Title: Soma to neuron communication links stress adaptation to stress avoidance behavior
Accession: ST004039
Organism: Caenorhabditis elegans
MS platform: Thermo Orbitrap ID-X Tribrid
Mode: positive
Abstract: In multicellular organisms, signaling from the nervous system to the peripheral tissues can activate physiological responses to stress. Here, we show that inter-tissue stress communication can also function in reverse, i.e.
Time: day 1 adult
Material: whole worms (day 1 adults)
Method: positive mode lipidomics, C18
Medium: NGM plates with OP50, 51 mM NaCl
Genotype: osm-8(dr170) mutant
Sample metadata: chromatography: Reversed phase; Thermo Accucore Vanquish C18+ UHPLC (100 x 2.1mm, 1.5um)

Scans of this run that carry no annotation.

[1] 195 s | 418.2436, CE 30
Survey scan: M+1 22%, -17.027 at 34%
54.0252 68
88.1122 100
115.0752 75
147.1928 68
298.0305 69

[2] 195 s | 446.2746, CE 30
88.1119 100
155.8627 50
180.0153 43
198.0262 56
241.0192 51
261.2858 47

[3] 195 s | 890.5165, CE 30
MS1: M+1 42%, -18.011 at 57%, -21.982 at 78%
125.0004 3
184.0520 4
184.0732 100
185.0766 4
707.4450 3

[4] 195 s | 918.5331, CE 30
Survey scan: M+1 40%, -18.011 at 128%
104.1068 3
179.1796 2
184.0518 4
184.0731 100
484.5695 2
560.6571 2

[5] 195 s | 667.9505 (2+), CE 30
184.0723 77
184.1700 20
189.2068 15
191.2396 16
319.1198 18
324.7928 15
333.3590 15
353.3757 16
517.3489 19
609.3135 17
617.9111 22
667.9500 100

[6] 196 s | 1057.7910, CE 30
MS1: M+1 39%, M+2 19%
184.0732 91
185.0764 2
346.3334 2
511.3883 15
528.3964 3
529.3991 100
530.4023 7

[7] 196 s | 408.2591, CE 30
90.0819 85
97.0649 100
230.9870 79

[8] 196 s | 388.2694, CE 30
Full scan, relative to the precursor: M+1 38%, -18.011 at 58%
87.1033 40
88.1121 100
143.0691 40
160.0661 38
165.0888 44
184.0734 54

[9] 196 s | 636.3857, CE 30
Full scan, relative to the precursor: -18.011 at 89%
76.9814 4
184.0731 100
185.0773 9

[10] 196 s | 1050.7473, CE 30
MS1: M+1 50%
124.9997 2
184.0518 3
184.0732 100
504.3418 9
511.3877 9
522.3553 55
523.3592 4
529.3994 60
530.4049 3

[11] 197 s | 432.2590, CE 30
88.1118 100
95.8908 57
119.0851 84
139.8147 51
166.8712 52
174.0445 56
268.1301 61

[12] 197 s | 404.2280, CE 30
88.1119 100
132.4193 62
247.7378 68
299.4815 61

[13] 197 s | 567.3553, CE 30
86.0964 10
104.1068 100
151.0897 9
508.2803 23

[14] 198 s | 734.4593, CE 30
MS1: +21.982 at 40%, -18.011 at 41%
86.0968 4
123.1165 2
184.0517 3
184.0731 100
184.0947 2

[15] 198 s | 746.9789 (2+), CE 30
150.9735 5
158.7975 4
175.4901 4
178.3449 4
184.0732 100
185.0763 7
202.1076 4
216.1232 13
421.9501 4
639.9157 6
651.8026 5
742.3252 4
746.9822 24

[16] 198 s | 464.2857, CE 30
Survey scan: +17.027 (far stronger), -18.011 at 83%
57.9690 91
70.8944 75
71.9446 100
380.3224 96

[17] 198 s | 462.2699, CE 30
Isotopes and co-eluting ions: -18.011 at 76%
66.2251 54
67.2773 57
69.8389 52
71.4365 58
88.1119 100
99.1166 60
244.7186 53

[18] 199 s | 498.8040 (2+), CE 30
121.5486 7
123.1169 52
160.2608 7
184.1339 20
202.1076 28
216.1234 59
245.1496 8
250.1574 8
284.1863 7
284.6833 100
284.7203 8
285.1845 30
291.1937 17
297.6938 8
298.2018 9
367.2591 10
391.7429 91
392.2435 40
485.2901 21
498.8036 35
528.3299 8
699.4103 16
742.4451 8
850.0743 9

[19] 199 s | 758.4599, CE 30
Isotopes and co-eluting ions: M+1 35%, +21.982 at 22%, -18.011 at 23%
86.0964 4
184.0517 3
184.0732 100
758.4653 3

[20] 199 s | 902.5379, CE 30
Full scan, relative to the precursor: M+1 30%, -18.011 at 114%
104.1069 3
184.0519 3
184.0732 100

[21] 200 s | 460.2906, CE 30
56.3791 67
62.6367 49
119.0858 100
126.0990 55
139.7368 64
455.6844 57

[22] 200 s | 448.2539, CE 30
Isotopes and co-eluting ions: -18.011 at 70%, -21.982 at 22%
88.1120 100
99.0435 28
113.0591 37
187.8768 29
232.1548 35
263.8553 28

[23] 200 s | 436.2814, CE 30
59.2790 66
87.9745 63
97.0648 100
97.4894 67
98.4463 68
152.6045 68
319.1410 70
347.5852 74

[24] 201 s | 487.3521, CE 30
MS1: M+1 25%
62.0600 11
155.0102 5
306.1441 5
346.3331 100

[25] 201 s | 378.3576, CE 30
57.0336 44
59.0493 34
89.0596 65
97.0651 100
99.0442 83
101.0593 51
111.0812 37
113.0598 45
123.0806 42
270.7390 34

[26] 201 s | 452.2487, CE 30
50.9526 38
55.0239 39
64.9297 45
89.0596 100
109.1005 47
133.0858 88
239.1491 72
346.9188 39

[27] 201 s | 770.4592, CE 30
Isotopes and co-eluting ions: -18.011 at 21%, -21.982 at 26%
86.0964 3
184.0519 4
184.0732 100
198.8835 2
313.9934 2
422.0745 2
494.8727 3
504.3466 3
577.1089 2
770.4537 6

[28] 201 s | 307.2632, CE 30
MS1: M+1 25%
57.0541 100
68.0670 90
90.7952 86
93.2403 84

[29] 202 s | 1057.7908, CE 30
184.0743 100
339.0800 32
440.4506 24
529.4031 91

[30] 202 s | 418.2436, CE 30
51.9926 55
74.0962 67
88.1120 100
97.0649 90
99.0445 54
113.0597 69
339.2846 77
